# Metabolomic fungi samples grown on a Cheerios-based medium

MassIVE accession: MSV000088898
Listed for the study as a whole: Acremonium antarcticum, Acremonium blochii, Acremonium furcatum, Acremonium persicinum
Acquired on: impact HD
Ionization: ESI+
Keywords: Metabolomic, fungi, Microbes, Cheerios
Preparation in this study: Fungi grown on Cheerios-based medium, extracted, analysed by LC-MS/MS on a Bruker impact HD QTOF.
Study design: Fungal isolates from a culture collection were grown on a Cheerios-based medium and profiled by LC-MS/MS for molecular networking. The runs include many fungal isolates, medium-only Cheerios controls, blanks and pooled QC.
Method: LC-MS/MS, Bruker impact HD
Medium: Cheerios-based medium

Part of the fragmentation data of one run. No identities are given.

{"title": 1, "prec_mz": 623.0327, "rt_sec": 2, "peak_list": [[287.9471,0.05],[291.9296,0.04],[331.9532,0.07],[332.9343,0.04],[393.9711,0.14],[395.9615,0.05],[413.9790,0.08],[415.9735,0.12],[455.9882,0.10],[457.9792,0.05],[475.9926,0.20],[477.9878,0.25],[478.9909,0.04],[496.0027,0.07],[540.0066,0.72],[541.0044,0.10],[558.0118,0.17],[623.0297,1.00]]}

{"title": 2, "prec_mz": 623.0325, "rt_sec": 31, "peak_list": [[289.9455,0.11],[290.9214,0.05],[291.9360,0.04],[311.9413,0.05],[331.9532,0.14],[351.9601,0.04],[393.9734,0.23],[413.9738,0.09],[415.9744,0.07],[455.9880,0.18],[457.9836,0.06],[475.9941,0.07],[477.9885,0.24],[540.0034,0.78],[541.0062,0.12],[558.0145,0.34],[559.0126,0.05],[623.0311,1.00]]}

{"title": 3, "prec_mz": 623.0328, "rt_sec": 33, "peak_list": [[289.9436,0.09],[290.9258,0.05],[331.9528,0.08],[353.9554,0.07],[393.9702,0.25],[413.9771,0.10],[415.9702,0.12],[416.9594,0.05],[455.9887,0.15],[457.9869,0.05],[475.9874,0.14],[477.9886,0.34],[478.9943,0.09],[540.0060,0.75],[541.0070,0.06],[558.0121,0.24],[559.0107,0.06],[623.0333,1.00]]}

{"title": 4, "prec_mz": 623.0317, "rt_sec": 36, "peak_list": [[125.9899,0.06],[290.9254,0.06],[311.9509,0.06],[331.9474,0.13],[351.9591,0.10],[373.9612,0.11],[393.9702,0.23],[411.9756,0.06],[413.9765,0.25],[415.9693,0.12],[455.9853,0.18],[475.9920,0.25],[477.9891,0.31],[478.9990,0.08],[540.0045,1.00],[541.0074,0.15],[558.0212,0.43],[623.0320,0.96]]}

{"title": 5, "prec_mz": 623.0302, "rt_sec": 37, "peak_list": [[123.9931,0.06],[247.9366,0.06],[290.9268,0.05],[331.9544,0.12],[351.9587,0.07],[393.9650,0.18],[413.9760,0.12],[415.9707,0.05],[455.9869,0.22],[457.9787,0.08],[475.9919,0.19],[477.9868,0.33],[478.9896,0.07],[540.0065,0.75],[541.0046,0.11],[558.0167,0.21],[559.0255,0.06],[623.0324,1.00]]}

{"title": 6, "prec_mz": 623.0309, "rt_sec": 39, "peak_list": [[267.9441,0.05],[290.9234,0.06],[291.9352,0.07],[331.9527,0.05],[351.9608,0.07],[393.9687,0.13],[413.9759,0.15],[415.9700,0.16],[455.9867,0.19],[457.9745,0.07],[475.9922,0.30],[477.9885,0.38],[540.0073,1.00],[541.0114,0.12],[558.0184,0.42],[559.0187,0.05],[602.0299,0.05],[623.0319,0.92]]}

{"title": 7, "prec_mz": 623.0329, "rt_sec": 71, "peak_list": [[289.9433,0.07],[309.9524,0.05],[331.9518,0.12],[351.9627,0.06],[393.9717,0.19],[395.9648,0.05],[413.9741,0.07],[415.9777,0.12],[416.9603,0.05],[455.9832,0.14],[457.9829,0.06],[475.9949,0.22],[477.9911,0.30],[478.9923,0.08],[540.0045,0.92],[541.0096,0.19],[558.0118,0.37],[623.0311,1.00]]}

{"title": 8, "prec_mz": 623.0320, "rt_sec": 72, "peak_list": [[247.9297,0.05],[269.9395,0.09],[290.9229,0.06],[331.9520,0.10],[351.9577,0.06],[393.9701,0.24],[413.9783,0.09],[415.9796,0.06],[455.9892,0.10],[456.9880,0.05],[457.9920,0.05],[475.9919,0.15],[476.9909,0.06],[477.9912,0.32],[540.0051,1.00],[541.0035,0.09],[558.0154,0.31],[623.0314,0.99]]}

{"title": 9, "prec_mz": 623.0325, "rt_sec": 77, "peak_list": [[287.9510,0.08],[289.9425,0.06],[311.9475,0.06],[331.9490,0.10],[333.9511,0.10],[351.9568,0.10],[391.9779,0.09],[393.9702,0.29],[413.9798,0.12],[415.9701,0.14],[416.9817,0.06],[455.9885,0.23],[475.9947,0.13],[477.9915,0.21],[478.9778,0.07],[540.0048,0.99],[558.0146,0.32],[623.0345,1.00]]}

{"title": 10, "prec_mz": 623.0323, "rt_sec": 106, "peak_list": [[274.9329,0.05],[289.9396,0.06],[329.9612,0.06],[331.9548,0.09],[349.9666,0.05],[393.9639,0.18],[413.9798,0.12],[414.9723,0.05],[415.9690,0.08],[455.9877,0.17],[457.9846,0.06],[475.9923,0.20],[477.9882,0.35],[540.0060,0.86],[541.0077,0.11],[558.0143,0.28],[559.0165,0.05],[623.0322,1.00]]}

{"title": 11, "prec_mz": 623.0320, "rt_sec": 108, "peak_list": [[125.9893,0.05],[289.9418,0.05],[292.9212,0.05],[331.9525,0.11],[351.9645,0.06],[393.9651,0.15],[413.9768,0.13],[415.9690,0.10],[455.9851,0.15],[457.9844,0.07],[475.9899,0.16],[477.9927,0.26],[478.9863,0.07],[540.0040,0.81],[541.0115,0.11],[558.0152,0.26],[559.0167,0.05],[623.0320,1.00]]}

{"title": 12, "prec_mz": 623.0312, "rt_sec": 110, "peak_list": [[269.9363,0.07],[289.9428,0.07],[291.9356,0.05],[331.9488,0.12],[351.9617,0.08],[393.9725,0.30],[413.9736,0.12],[415.9734,0.08],[455.9875,0.19],[457.9815,0.05],[475.9925,0.21],[477.9863,0.39],[478.9780,0.05],[540.0059,0.81],[541.0048,0.10],[558.0190,0.27],[559.0192,0.05],[623.0315,1.00]]}

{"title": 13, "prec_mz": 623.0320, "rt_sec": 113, "peak_list": [[274.9313,0.04],[289.9421,0.04],[290.9272,0.05],[311.9478,0.06],[331.9579,0.04],[351.9586,0.13],[353.9509,0.05],[393.9738,0.24],[413.9654,0.07],[415.9681,0.12],[455.9877,0.19],[475.9926,0.18],[477.9896,0.25],[540.0077,0.77],[541.0271,0.06],[558.0162,0.19],[559.0285,0.07],[623.0345,1.00]]}

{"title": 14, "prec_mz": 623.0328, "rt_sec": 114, "peak_list": [[289.9438,0.07],[329.9587,0.09],[331.9542,0.16],[351.9572,0.11],[353.9554,0.07],[393.9686,0.25],[413.9783,0.11],[415.9711,0.13],[455.9853,0.12],[457.9859,0.06],[475.9951,0.24],[477.9879,0.31],[478.9883,0.05],[540.0067,0.82],[541.0114,0.10],[558.0167,0.32],[559.0143,0.06],[623.0313,1.00]]}

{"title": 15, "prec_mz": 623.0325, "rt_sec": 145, "peak_list": [[267.1240,0.04],[289.9389,0.10],[331.9524,0.11],[337.1060,0.07],[351.9557,0.07],[373.9625,0.05],[393.9709,0.13],[413.9754,0.21],[415.9726,0.13],[455.9830,0.07],[457.9806,0.10],[475.9946,0.16],[477.9870,0.25],[478.9874,0.05],[540.0060,0.88],[541.0081,0.08],[558.0140,0.25],[623.0310,1.00]]}

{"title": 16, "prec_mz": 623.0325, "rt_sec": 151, "peak_list": [[270.9175,0.05],[289.9448,0.07],[331.9518,0.10],[351.9531,0.07],[373.9688,0.05],[393.9693,0.19],[395.9705,0.04],[413.9793,0.09],[415.9757,0.10],[455.9829,0.19],[475.9926,0.13],[477.9868,0.27],[478.9711,0.07],[540.0057,0.81],[541.0115,0.08],[558.0140,0.20],[559.0280,0.05],[623.0307,1.00]]}

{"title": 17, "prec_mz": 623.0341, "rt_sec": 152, "peak_list": [[125.9874,0.04],[209.0769,0.04],[331.9542,0.07],[333.9499,0.05],[351.9569,0.09],[353.9556,0.08],[393.9699,0.16],[413.9757,0.10],[416.9645,0.04],[455.9882,0.13],[475.9907,0.17],[477.9842,0.27],[478.9935,0.06],[540.0059,0.73],[541.0043,0.08],[558.0140,0.32],[602.0165,0.04],[623.0314,1.00]]}

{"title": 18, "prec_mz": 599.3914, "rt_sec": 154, "peak_list": [[123.0412,0.06],[123.1153,0.11],[166.1560,0.05],[184.1705,0.37],[185.1738,0.07],[202.1094,0.09],[216.1225,0.55],[217.1268,0.11],[251.1228,0.06],[285.1828,0.13],[298.2012,0.44],[299.2003,0.07],[302.1972,0.15],[385.2653,0.19],[499.3017,0.27],[500.3053,0.07],[599.3892,1.00]]}

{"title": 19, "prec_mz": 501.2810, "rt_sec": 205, "peak_list": [[137.0610,0.09],[161.0919,0.05],[165.0896,0.06],[173.0098,0.06],[179.1055,0.06],[181.0816,0.05],[183.0629,0.06],[195.1001,0.05],[197.0768,0.11],[207.0945,0.06],[209.0777,0.06],[255.1176,0.10],[259.0600,0.11],[267.1145,0.07],[311.1444,0.06],[351.0993,0.06],[499.2185,0.06],[501.2828,1.00]]}

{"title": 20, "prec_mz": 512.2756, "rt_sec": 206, "peak_list": [[137.0581,0.02],[140.0696,0.02],[158.0802,0.06],[192.1367,0.03],[204.1366,0.03],[206.1175,0.06],[267.1170,0.02],[268.1317,0.03],[435.2280,1.00],[436.2316,0.33],[437.2365,0.05],[452.2554,0.07],[453.2610,0.02],[477.2392,0.07],[495.2500,0.77],[496.2517,0.26],[497.2554,0.05],[512.2763,0.74]]}

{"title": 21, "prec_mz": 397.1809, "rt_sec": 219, "peak_list": [[119.0835,0.02],[121.0635,0.03],[123.0409,0.05],[133.0632,0.02],[151.0374,1.00],[152.0408,0.02],[157.0636,0.02],[189.0503,0.02],[193.0807,0.04],[203.0689,0.06],[206.0554,0.02],[207.0657,0.04],[209.0772,0.04],[220.0245,0.03],[231.0649,0.31],[237.1056,0.03],[249.0760,0.20]]}

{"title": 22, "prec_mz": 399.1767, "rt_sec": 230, "peak_list": [[97.0659,0.10],[99.0431,0.08],[107.0829,0.07],[109.0608,0.07],[123.0420,0.22],[137.0557,0.08],[143.0827,0.08],[146.0592,0.11],[177.0914,0.08],[178.0503,0.09],[193.0762,0.07],[197.0767,0.11],[209.0780,0.18],[267.1216,0.08],[271.1163,0.07],[292.1087,0.11],[323.1187,0.10],[399.1776,1.00]]}

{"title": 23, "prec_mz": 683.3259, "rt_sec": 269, "peak_list": [[123.0401,0.06],[123.0789,0.07],[179.1033,0.05],[181.0815,0.08],[195.0954,0.04],[197.0749,0.04],[207.1002,0.05],[209.0791,0.05],[237.1071,0.06],[255.1134,0.04],[281.1375,0.05],[351.1407,0.08],[353.1568,1.00],[354.1591,0.14],[355.1705,0.18],[371.1717,0.04],[381.1865,0.06],[681.3305,0.04]]}

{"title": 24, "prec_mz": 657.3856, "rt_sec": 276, "peak_list": [[191.1785,0.05],[201.1638,0.05],[209.1891,0.63],[210.1928,0.11],[219.1732,0.06],[237.1841,0.45],[238.1883,0.07],[247.1689,0.14],[255.1949,1.00],[256.1986,0.18],[265.1796,0.23],[266.1823,0.04],[275.1633,0.06],[283.1901,0.28],[284.1939,0.05],[293.1753,0.12],[294.1787,0.03],[311.1857,0.12]]}

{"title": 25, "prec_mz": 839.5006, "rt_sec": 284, "peak_list": [[95.0826,0.06],[121.0981,0.07],[123.0394,0.12],[137.0562,0.10],[181.0840,0.10],[191.0665,0.07],[197.0748,0.11],[211.0902,0.06],[237.1066,0.07],[251.1211,0.07],[267.1160,0.06],[323.1400,0.07],[369.1905,0.06],[476.2420,0.08],[479.2605,0.06],[499.2517,0.07],[546.2537,0.07],[839.5034,1.00]]}

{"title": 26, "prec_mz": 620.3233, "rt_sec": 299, "peak_list": [[107.0470,0.14],[137.0574,0.19],[197.0763,0.16],[209.0781,0.13],[229.1929,0.19],[255.1207,0.16],[277.1427,0.17],[351.1789,0.19],[389.2164,0.21],[393.9613,0.17],[413.9768,0.29],[455.9872,0.26],[456.2189,0.16],[475.9922,0.32],[477.9867,0.29],[484.2141,0.17],[540.0072,1.00],[558.0170,0.21]]}

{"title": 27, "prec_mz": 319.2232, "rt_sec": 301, "peak_list": [[81.0697,0.06],[107.0848,0.03],[123.1144,0.12],[137.0580,1.00],[138.0616,0.11],[163.0392,0.07],[163.0756,0.03],[165.0534,0.66],[166.0562,0.04],[175.0744,0.03],[177.0508,0.05],[181.0484,0.06],[191.0682,0.06],[193.0480,0.08],[243.0976,0.08],[271.1689,0.03],[282.3158,0.04],[319.2227,0.09]]}

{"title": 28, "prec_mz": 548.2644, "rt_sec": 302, "peak_list": [[97.0649,0.04],[109.1007,0.04],[123.0409,0.06],[133.0989,0.04],[137.0538,0.04],[193.1230,0.04],[280.0606,0.15],[281.0645,0.06],[295.1117,0.04],[298.0686,0.20],[299.0757,0.06],[319.2215,0.04],[470.2313,1.00],[471.2367,0.50],[472.2512,0.04],[488.2446,0.12],[489.2488,0.06],[530.2550,0.11]]}

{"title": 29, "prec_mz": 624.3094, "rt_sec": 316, "peak_list": [[107.0474,0.04],[123.0404,0.05],[181.0819,0.04],[209.0773,0.03],[311.1475,0.02],[323.1431,0.03],[325.1584,0.03],[331.9532,0.03],[337.1656,0.03],[353.1929,0.02],[393.9665,0.02],[455.9842,0.04],[477.9904,0.04],[540.0062,0.12],[558.0154,0.04],[607.2845,0.04],[609.2778,0.03],[622.0291,1.00]]}

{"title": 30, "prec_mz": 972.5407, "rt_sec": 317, "peak_list": [[123.0385,0.10],[123.0793,0.09],[137.0565,0.13],[195.1009,0.11],[199.1051,0.14],[334.1762,1.00],[346.1772,0.38],[360.1955,0.44],[361.1924,0.12],[445.2434,0.53],[446.2469,0.16],[457.2454,0.12],[516.2752,0.18],[542.2986,0.32],[624.3719,0.29],[756.4294,0.19],[757.4280,0.13],[841.4801,0.15]]}

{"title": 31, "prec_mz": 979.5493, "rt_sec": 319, "peak_list": [[199.1062,0.16],[318.1797,0.11],[334.1754,1.00],[335.1781,0.13],[346.1747,0.64],[347.1787,0.18],[360.1922,0.43],[397.2416,0.21],[445.2436,0.80],[446.2441,0.22],[516.2802,0.23],[539.3174,0.13],[542.2976,0.35],[543.3046,0.18],[601.3350,0.12],[638.3859,0.39],[639.3932,0.15],[841.4829,0.21]]}

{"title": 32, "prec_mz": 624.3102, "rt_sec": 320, "peak_list": [[97.0654,0.03],[123.0400,0.04],[123.0801,0.03],[137.0574,0.05],[157.1001,0.03],[181.0825,0.05],[223.0926,0.04],[295.1133,0.03],[295.1488,0.03],[323.1438,0.04],[393.9673,0.04],[475.9953,0.03],[477.9866,0.05],[540.0060,0.15],[541.0069,0.03],[558.0186,0.05],[607.2818,0.03],[622.0289,1.00]]}

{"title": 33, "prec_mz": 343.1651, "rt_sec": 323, "peak_list": [[95.0854,0.04],[106.0637,0.63],[107.0471,0.02],[107.0679,0.07],[107.0830,0.06],[109.0990,0.04],[110.0668,0.02],[121.0617,0.02],[123.0775,0.06],[132.0437,0.10],[137.0552,0.04],[137.1308,0.03],[139.0719,0.04],[150.0532,1.00],[151.0563,0.11],[177.1254,0.03],[209.0790,0.05],[341.2652,0.02]]}

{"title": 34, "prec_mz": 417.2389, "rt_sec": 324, "peak_list": [[106.0633,0.16],[119.0829,0.02],[123.0823,0.03],[132.0417,0.06],[150.0534,1.00],[151.0566,0.11],[152.0574,0.03],[206.1169,0.05]]}

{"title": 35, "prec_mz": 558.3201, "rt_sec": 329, "peak_list": [[99.0441,0.41],[107.0479,0.39],[123.0408,0.87],[123.0810,0.52],[133.0849,0.43],[135.0782,0.46],[137.0580,0.71],[139.0723,0.36],[181.0827,1.00],[197.0771,0.49],[209.0825,0.38],[221.1147,0.44],[237.1090,0.44],[239.1247,0.48],[253.1062,0.33],[309.1646,0.37],[320.1499,0.44],[541.2946,0.43]]}

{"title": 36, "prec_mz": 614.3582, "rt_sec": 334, "peak_list": [[107.0491,0.04],[123.0404,0.05],[161.1311,0.04],[163.0760,0.04],[168.0387,0.07],[181.0845,0.04],[195.0978,0.04],[227.1793,0.06],[229.1938,0.07],[255.1729,0.05],[321.2558,0.04],[379.2001,0.04],[391.2662,0.04],[447.2999,0.06],[536.3098,0.04],[596.3490,1.00],[597.3516,0.49],[598.3539,0.13]]}

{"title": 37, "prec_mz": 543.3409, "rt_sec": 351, "peak_list": [[123.0409,0.06],[181.0810,0.07],[193.0813,0.05],[195.0968,0.04],[197.0766,0.04],[221.1171,0.05],[225.1126,0.04],[237.1093,0.04],[255.1210,0.05],[279.1566,0.05],[321.1823,0.12],[322.1819,0.13],[396.2568,0.06],[407.2413,0.18],[408.2441,0.04],[487.2821,0.09],[541.3271,0.04],[543.3417,1.00]]}

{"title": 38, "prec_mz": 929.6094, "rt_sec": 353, "peak_list": [[123.0389,0.21],[137.0576,0.10],[179.0649,0.09],[181.0822,0.09],[209.0753,0.12],[251.1222,0.12],[254.1058,0.09],[267.1238,0.09],[409.2191,0.10],[439.2281,0.09],[455.2334,0.09],[474.2855,0.93],[475.2849,0.24],[476.2987,1.00],[477.2294,0.08],[477.2981,0.19],[483.2607,0.08],[543.3414,0.12]]}

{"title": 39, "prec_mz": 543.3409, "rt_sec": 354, "peak_list": [[121.0618,0.04],[123.0414,0.11],[123.0783,0.07],[181.0807,0.09],[195.0969,0.06],[197.0778,0.08],[209.0794,0.06],[237.1112,0.07],[255.1199,0.04],[267.1237,0.08],[281.1363,0.04],[293.1746,0.04],[295.1518,0.08],[407.2394,1.00],[408.2467,0.24],[409.2507,0.06],[541.3342,0.04],[543.3397,0.22]]}

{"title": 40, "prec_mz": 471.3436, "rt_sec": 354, "peak_list": [[109.1021,0.50],[123.0420,0.76],[123.0821,0.60],[149.0951,0.79],[176.1063,0.55],[178.1221,0.47],[179.0659,0.55],[197.0798,0.54],[206.0818,0.69],[209.0759,0.79],[248.0907,1.00],[250.1075,0.85],[267.1199,0.49],[277.1348,0.61],[281.1335,0.47],[305.1695,0.44],[323.1479,0.45],[418.2220,0.94]]}

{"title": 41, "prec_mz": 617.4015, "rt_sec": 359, "peak_list": [[123.0398,0.24],[123.0777,0.12],[193.0800,0.10],[195.0963,0.15],[197.0765,0.13],[209.0758,0.09],[211.0921,0.11],[221.1108,0.10],[255.1210,0.19],[269.1370,0.12],[313.1600,0.13],[329.1553,0.11],[497.3586,0.10],[540.0028,0.11],[557.3798,0.21],[615.3037,0.10],[615.3524,0.14],[617.4044,1.00]]}

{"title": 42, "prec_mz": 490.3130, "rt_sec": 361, "peak_list": [[111.0428,0.01],[123.0388,0.02],[123.0808,0.01],[165.0522,0.01],[169.0823,0.01],[181.0829,0.01],[197.0751,0.01],[209.0805,0.01],[289.1080,0.01],[306.1780,0.01],[431.3445,0.01],[432.2357,0.03],[434.2504,0.07],[435.2531,0.02],[487.3626,0.10],[488.2984,0.23],[488.3643,0.04],[490.3139,1.00]]}

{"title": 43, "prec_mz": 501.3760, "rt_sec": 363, "peak_list": [[123.0398,0.10],[137.0552,0.05],[137.0946,0.03],[163.0709,0.03],[179.0688,0.04],[179.1098,0.04],[181.0823,0.09],[182.0861,0.03],[183.0616,0.03],[193.0837,0.03],[197.0746,0.06],[209.0788,0.07],[223.0918,0.06],[237.1082,0.03],[253.1042,0.03],[255.1195,0.04],[267.1181,0.04],[501.3766,1.00]]}

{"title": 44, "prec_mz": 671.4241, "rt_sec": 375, "peak_list": [[123.0401,0.02],[137.0552,0.01],[138.0642,0.01],[151.0716,0.01],[181.0806,0.01],[195.0982,0.01],[209.0762,0.01],[329.1551,0.01],[360.2137,0.38],[361.2164,0.09],[362.2201,0.01],[407.2401,0.38],[408.2435,0.09],[409.2440,0.02],[615.3615,0.05],[616.3683,0.01],[669.4092,0.02],[671.4240,1.00]]}

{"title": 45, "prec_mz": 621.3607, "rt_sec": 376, "peak_list": [[123.0390,0.03],[195.0996,0.01],[209.0738,0.01],[211.0920,0.01],[237.1047,0.01],[295.1525,0.01],[465.2429,0.01],[519.2922,0.02],[521.3082,0.07],[522.3080,0.03],[540.0048,0.03],[544.2809,0.01],[558.0125,0.01],[565.3049,0.02],[618.3608,0.04],[619.3635,0.04],[619.4327,0.02],[621.3614,1.00]]}

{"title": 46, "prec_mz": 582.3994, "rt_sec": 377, "peak_list": [[169.0482,0.19],[202.1211,0.16],[204.1362,0.27],[220.1317,0.10],[230.1158,0.78],[231.1195,0.12],[232.1318,1.00],[233.1342,0.14],[248.1273,0.24],[258.1109,0.17],[260.1263,0.14],[276.1221,0.85],[277.1250,0.13],[278.1367,0.09],[294.1332,0.30],[304.1168,0.44],[322.1277,0.56],[323.1308,0.10]]}

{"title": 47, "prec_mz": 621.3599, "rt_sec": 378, "peak_list": [[123.0406,0.06],[123.0773,0.03],[137.0557,0.06],[179.0671,0.04],[179.1068,0.04],[197.0748,0.04],[209.0761,0.04],[221.1127,0.06],[237.1065,0.05],[255.1180,0.05],[477.9964,0.04],[519.2928,0.06],[521.3085,0.10],[540.0035,0.13],[541.0133,0.03],[558.0168,0.03],[619.4364,0.10],[621.3619,1.00]]}

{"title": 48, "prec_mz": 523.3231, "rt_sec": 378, "peak_list": [[123.0390,0.02],[123.0782,0.03],[177.0871,0.02],[237.1062,0.02],[249.1093,0.02],[267.1158,0.02],[295.1485,0.02],[465.2463,0.10],[466.2530,0.02],[467.2613,0.05],[521.3074,0.73],[523.3228,1.00]]}

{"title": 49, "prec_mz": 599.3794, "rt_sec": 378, "peak_list": [[123.0408,0.19],[169.0481,0.15],[209.0773,0.13],[230.1164,0.46],[232.1317,0.47],[248.1271,0.12],[276.1212,0.54],[277.1252,0.13],[278.1392,0.15],[294.1341,0.28],[302.1007,0.19],[304.1179,0.22],[322.1281,0.63],[378.1904,0.14],[390.2223,0.13],[546.3036,1.00],[547.3098,0.25],[548.3185,0.47]]}

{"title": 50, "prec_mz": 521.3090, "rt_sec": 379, "peak_list": [[123.0406,0.01],[123.0789,0.01],[191.0685,0.01],[195.0996,0.01],[221.1126,0.01],[277.1412,0.01],[279.1150,0.01],[279.1562,0.01],[351.1779,0.01],[391.1773,0.01],[409.1800,0.01],[447.2375,0.01],[465.2464,0.13],[466.2506,0.04],[467.2552,0.01],[518.3891,0.01],[519.3994,0.02],[521.3090,1.00]]}

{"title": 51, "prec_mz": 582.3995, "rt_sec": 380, "peak_list": [[123.0403,0.13],[169.0476,0.07],[179.0308,0.14],[203.1041,0.08],[209.0771,0.09],[230.1166,1.00],[231.1207,0.15],[232.1333,0.18],[237.1073,0.09],[258.1121,0.08],[274.1068,0.15],[276.1209,0.41],[277.1255,0.09],[302.0994,0.16],[304.1150,0.07],[320.1122,0.10],[322.1298,0.09],[323.1439,0.08]]}

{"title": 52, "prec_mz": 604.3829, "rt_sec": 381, "peak_list": [[123.0392,0.06],[137.0542,0.05],[181.0809,0.05],[195.0959,0.04],[209.0785,0.05],[211.0959,0.05],[237.0901,0.06],[251.1040,0.07],[255.1216,0.04],[279.1564,0.04],[289.1425,0.04],[329.1564,0.06],[353.1732,0.10],[546.3054,0.07],[548.3192,0.07],[601.4365,0.04],[602.3674,0.50],[604.3838,1.00]]}

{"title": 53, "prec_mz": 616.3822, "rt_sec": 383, "peak_list": [[123.0395,0.01],[181.0823,0.01],[209.0762,0.01],[255.1181,0.01],[329.1579,0.01],[486.2429,0.01],[504.2591,0.01],[560.3179,0.09],[561.3213,0.03],[562.3328,0.03],[563.3380,0.01],[616.3827,1.00]]}

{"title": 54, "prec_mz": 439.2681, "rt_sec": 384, "peak_list": [[123.0405,0.26],[133.0643,0.24],[135.0432,0.12],[135.0814,0.14],[137.0572,0.11],[161.0594,1.00],[163.0747,0.39],[165.0524,0.15],[179.0697,0.40],[181.0482,0.60],[181.0835,0.21],[189.0543,0.10],[191.0664,0.13],[193.0811,0.10],[207.0633,0.58],[209.0784,0.19],[225.0762,0.19],[235.0596,0.32]]}

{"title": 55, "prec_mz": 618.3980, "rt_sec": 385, "peak_list": [[105.0321,0.01],[123.0388,0.01],[137.0567,0.01],[181.0840,0.02],[195.0970,0.01],[279.1552,0.01],[295.0985,0.01],[297.1317,0.01],[329.1561,0.02],[369.1656,0.02],[488.2624,0.01],[540.0031,0.01],[560.3175,0.03],[561.3224,0.01],[562.3335,0.07],[563.3404,0.02],[616.3831,0.33],[618.3980,1.00]]}

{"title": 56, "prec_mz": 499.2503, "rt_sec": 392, "peak_list": [[121.0606,0.27],[123.0403,1.00],[123.0759,0.18],[137.0566,0.34],[177.0857,0.18],[179.0621,0.20],[179.1001,0.31],[181.0822,0.64],[195.0969,0.23],[197.0792,0.31],[209.0758,0.29],[223.0916,0.24],[235.1300,0.22],[237.1102,0.41],[255.1189,0.27],[267.1168,0.18],[309.1649,0.18],[497.2648,0.18]]}

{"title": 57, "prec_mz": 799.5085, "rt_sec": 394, "peak_list": [[123.0402,0.04],[137.0561,0.03],[184.0736,0.04],[195.0966,0.02],[197.0782,0.02],[223.0946,0.02],[237.1098,0.02],[255.1190,0.02],[279.1568,0.11],[280.1590,0.03],[407.2409,0.05],[429.2081,0.02],[488.2957,0.02],[663.4092,0.10],[664.4125,0.05],[743.4496,0.03],[797.4911,0.04],[799.5082,1.00]]}

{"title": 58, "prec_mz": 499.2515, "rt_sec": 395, "peak_list": [[123.0408,1.00],[137.0556,0.27],[177.0883,0.20],[179.0645,0.35],[181.0836,0.58],[193.0826,0.35],[195.0987,0.58],[209.0776,0.21],[223.0929,0.22],[235.1274,0.28],[237.1087,0.57],[251.1257,0.30],[253.1029,0.25],[255.1199,0.27],[267.1186,0.32],[295.1504,0.31],[297.1280,0.21],[367.1724,0.19]]}

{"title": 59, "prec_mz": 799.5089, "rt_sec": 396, "peak_list": [[123.0396,0.02],[137.0566,0.01],[151.0711,0.04],[184.0709,0.02],[209.0762,0.01],[219.1212,0.04],[266.1452,0.02],[279.1585,0.05],[360.2122,0.02],[407.2404,0.47],[408.2447,0.11],[488.2978,0.37],[489.3016,0.11],[490.3092,0.02],[663.4090,0.12],[664.4084,0.05],[665.4129,0.01],[799.5087,1.00]]}

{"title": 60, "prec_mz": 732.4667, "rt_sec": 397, "peak_list": [[602.3328,0.01],[674.3845,0.01],[676.4026,0.05],[677.4069,0.02],[730.4514,0.08],[732.4670,1.00]]}

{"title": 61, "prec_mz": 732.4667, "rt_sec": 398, "peak_list": [[602.3304,0.01],[674.3870,0.01],[676.4038,0.05],[677.4080,0.02],[730.4510,0.10],[732.4667,1.00]]}

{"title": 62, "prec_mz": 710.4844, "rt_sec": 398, "peak_list": [[284.1270,0.80],[286.1425,0.45],[302.1378,0.72],[304.1532,0.19],[312.1224,0.29],[314.1376,0.21],[330.1331,0.96],[331.1358,0.21],[332.1473,0.20],[348.1444,0.68],[358.1279,0.28],[358.2000,0.20],[376.1389,1.00],[377.1418,0.18],[386.1950,0.44],[394.1510,0.20],[404.2076,0.28],[450.2113,0.18]]}

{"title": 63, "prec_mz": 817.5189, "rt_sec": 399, "peak_list": [[123.0418,0.01],[137.0543,0.01],[181.0839,0.01],[193.0816,0.01],[195.0971,0.01],[209.0782,0.01],[223.0912,0.01],[253.0997,0.01],[255.1225,0.01],[645.4057,0.01],[646.4003,0.01],[732.4661,0.01],[761.4554,0.02],[762.4585,0.01],[814.5240,0.01],[815.4490,0.01],[815.5143,0.01],[817.5190,1.00]]}

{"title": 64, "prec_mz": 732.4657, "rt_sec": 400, "peak_list": [[279.1565,0.03],[674.3862,0.07],[675.3927,0.03],[676.4030,0.07],[677.4065,0.02],[730.4504,0.87],[732.4653,1.00]]}

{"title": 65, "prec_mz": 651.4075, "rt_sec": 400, "peak_list": [[279.1568,0.03],[521.2735,0.01],[593.3307,0.03],[594.3286,0.01],[595.3461,0.06],[596.3497,0.02],[649.3928,0.37],[651.4078,1.00]]}

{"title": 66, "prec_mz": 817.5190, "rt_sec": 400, "peak_list": [[123.0395,0.03],[137.0547,0.02],[181.0835,0.02],[195.0960,0.03],[197.0782,0.02],[237.1084,0.02],[253.1025,0.02],[267.1219,0.02],[313.1631,0.01],[403.1962,0.02],[443.2253,0.02],[471.2242,0.02],[645.4103,0.02],[761.4568,0.04],[762.4578,0.02],[814.5264,0.03],[815.5057,0.02],[817.5197,1.00]]}

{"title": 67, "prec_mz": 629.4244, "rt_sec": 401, "peak_list": [[123.0397,0.35],[161.0577,0.21],[175.0729,0.25],[181.0811,0.18],[195.0969,0.19],[203.0685,0.73],[209.0765,0.17],[221.0794,0.39],[237.1081,0.17],[249.0764,0.22],[277.1426,1.00],[278.1426,0.20],[293.0661,0.17],[305.1375,0.43],[323.1480,0.18],[329.1569,0.20],[351.2159,0.24],[379.2071,0.16]]}

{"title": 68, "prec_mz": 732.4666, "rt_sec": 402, "peak_list": [[123.0406,0.03],[137.0546,0.02],[181.0807,0.02],[193.0826,0.02],[197.0781,0.02],[209.0771,0.02],[223.0921,0.01],[251.1227,0.02],[255.1197,0.02],[267.1222,0.02],[329.1569,0.02],[387.1992,0.02],[602.3301,0.02],[674.3829,0.03],[676.4031,0.08],[677.4070,0.03],[730.4518,0.29],[732.4667,1.00]]}

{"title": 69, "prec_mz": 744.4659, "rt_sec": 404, "peak_list": [[123.0396,0.01],[614.3289,0.01],[616.3486,0.01],[632.3393,0.01],[688.4033,0.06],[689.4071,0.02],[690.4144,0.03],[691.4199,0.01],[744.4661,1.00]]}

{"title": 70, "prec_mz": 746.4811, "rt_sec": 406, "peak_list": [[123.0395,0.04],[137.0556,0.06],[181.0800,0.06],[195.0961,0.04],[209.0765,0.04],[253.1043,0.03],[255.1204,0.04],[267.1226,0.03],[329.1588,0.04],[385.1824,0.03],[397.1807,0.03],[399.1980,0.02],[663.4097,0.09],[664.4133,0.03],[688.4067,0.09],[690.4082,0.04],[744.4659,1.00],[746.4828,0.79]]}

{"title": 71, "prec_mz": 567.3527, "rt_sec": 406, "peak_list": [[123.0407,0.39],[159.0787,0.21],[173.0574,0.33],[187.0733,0.65],[205.0838,0.28],[209.0750,0.21],[215.0688,1.00],[233.0798,0.66],[237.1092,0.24],[243.0634,0.21],[261.0746,0.27],[261.1485,0.19],[267.1211,0.19],[275.1291,0.18],[289.1423,0.93],[293.1377,0.17],[307.1538,0.17],[317.1376,0.58]]}

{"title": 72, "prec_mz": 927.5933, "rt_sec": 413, "peak_list": [[91.0393,0.02],[123.0404,0.02],[137.0567,0.02],[151.0722,0.04],[166.0974,0.01],[219.1214,0.05],[266.1493,0.05],[279.1551,0.07],[347.2030,0.03],[360.2202,0.02],[407.2415,0.16],[408.2419,0.03],[488.3023,0.01],[616.3830,0.15],[617.3854,0.05],[663.4103,0.04],[664.4099,0.03],[927.5936,1.00]]}

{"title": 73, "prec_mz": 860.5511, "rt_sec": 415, "peak_list": [[123.0400,0.01],[804.4894,0.03],[805.4883,0.01],[858.5373,0.11],[860.5505,1.00]]}

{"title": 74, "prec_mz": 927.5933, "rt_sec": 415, "peak_list": [[123.0407,0.03],[151.0728,0.02],[181.0861,0.02],[197.0774,0.02],[219.1230,0.05],[266.1485,0.04],[279.1590,0.06],[347.2084,0.02],[360.2121,0.02],[407.2404,0.22],[408.2451,0.06],[616.3851,0.17],[617.3857,0.05],[663.4076,0.07],[664.4048,0.02],[706.4370,0.02],[925.6342,0.03],[927.5940,1.00]]}
